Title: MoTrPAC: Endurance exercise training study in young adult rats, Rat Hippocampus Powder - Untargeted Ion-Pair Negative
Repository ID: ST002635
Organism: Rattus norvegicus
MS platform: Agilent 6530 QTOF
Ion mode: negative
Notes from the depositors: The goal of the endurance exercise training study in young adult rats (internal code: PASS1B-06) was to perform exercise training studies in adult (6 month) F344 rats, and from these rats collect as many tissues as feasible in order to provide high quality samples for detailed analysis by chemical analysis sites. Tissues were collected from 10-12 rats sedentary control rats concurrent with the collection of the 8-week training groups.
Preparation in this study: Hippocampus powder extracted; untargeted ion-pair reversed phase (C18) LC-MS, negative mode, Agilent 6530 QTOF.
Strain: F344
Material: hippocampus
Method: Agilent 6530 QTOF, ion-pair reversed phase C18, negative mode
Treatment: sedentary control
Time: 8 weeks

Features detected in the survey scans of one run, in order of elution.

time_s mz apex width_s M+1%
898 1067.530 3.6e3 6 -
898 755.155 3.4e3 6 30
898 1043.532 2.5e3 5 -
898 446.254 2.3e3 6 -
898 130.935 2.3e3 9 -
898 925.096 1.8e3 6 -
898 708.297 1.7e3 9 -
898 969.157 1.5e3 8 -
898 1054.127 1.5e3 7 -
898 1074.239 1.5e3 6 53
898 486.840 1.1e3 9 -
898 772.243 1.1e3 5 -
898 1180.006 1.1e3 6 -
898 401.869 1.0e3 9 -
898 954.423 1.0e3 9 -
899 687.275 4.4e3 5 -
899 684.298 4.3e3 7 -
899 1030.128 3.4e3 5 -
899 840.125 2.7e3 7 -
899 656.216 2.5e3 5 -
899 570.245 2.5e3 9 -
899 1115.101 1.9e3 5 -
899 1148.564 1.9e3 5 -
899 822.552 1.6e3 9 -
899 1095.037 1.4e3 12 -
899 769.269 1.3e3 8 -
899 1129.504 1.2e3 5 -
899 854.437 1.1e3 5 -
899 647.271 1.1e3 6 -
899 1128.501 1.0e3 8 -
900 494.297 3.2e3 42 -
900 570.287 2.8e3 15 -
900 755.212 2.8e3 5 -
900 766.355 1.2e3 9 -
901 608.267 1.3e3 9 -
902 835.047 1.5e3 5 -
902 396.146 1.3e3 18 -
902 769.324 1.1e3 5 -
902 495.331 1.1e3 6 -
903 578.346 3.7e3 7 -
903 656.832 3.2e3 17 -
903 568.256 2.9e3 5 30
903 509.155 2.9e3 12 -
903 327.196 2.8e3 17 -
903 337.206 2.6e3 6 -
903 679.110 2.5e3 12 -
903 362.237 2.4e3 5 -
903 764.089 2.3e3 12 -
903 849.066 1.8e3 8 -
903 401.898 1.8e3 15 -
903 568.313 1.5e3 15 -
903 475.328 1.5e3 15 -
903 421.205 1.4e3 11 -
903 882.527 1.4e3 6 -
903 349.205 1.4e3 5 -
903 568.360 1.2e3 7 -
903 666.302 1.1e3 8 -
904 682.285 3.4e3 7 28
904 594.133 3.0e3 9 -
904 767.261 2.0e3 5 -
904 604.361 1.6e3 21 -
904 1104.000 1.5e3 12 -
904 653.232 1.5e3 5 -
904 852.236 1.5e3 5 -
904 738.205 1.5e3 5 -
904 679.303 1.4e3 7 -
904 472.004 1.4e3 10 -
904 130.944 1.4e3 8 -
904 727.375 1.3e3 9 -
904 934.045 1.3e3 11 -
904 542.300 1.2e3 10 -
904 502.293 1.0e3 15 -
904 712.391 9.9e2 15 -
904 660.347 9.9e2 14 -
905 405.261 4.1e3 5 -
905 342.265 2.2e3 6 -
905 975.499 2.2e3 4 48
905 647.322 2.0e3 8 57
905 231.944 1.8e3 14 -
905 554.301 1.8e3 9 -
905 486.876 1.7e3 18 -
905 727.643 1.7e3 21 -
905 1019.021 1.4e3 9 -
905 491.322 1.2e3 9 -
905 312.172 1.2e3 8 -
905 937.219 1.2e3 5 -
905 561.357 1.0e3 17 -
906 544.300 4.3e3 5 -
906 470.262 3.1e3 22 -
906 671.354 1.7e3 6 54
906 1038.018 1.2e3 14 -
906 399.324 1.1e3 19 -
906 402.297 1.1e3 14 -
906 618.301 1.0e3 16 -
907 607.263 2.9e3 8 -
907 460.307 1.3e3 5 -
907 919.510 1.3e3 6 61
907 537.256 1.2e3 4 -
907 714.222 1.2e3 9 -
907 868.063 1.1e3 14 98
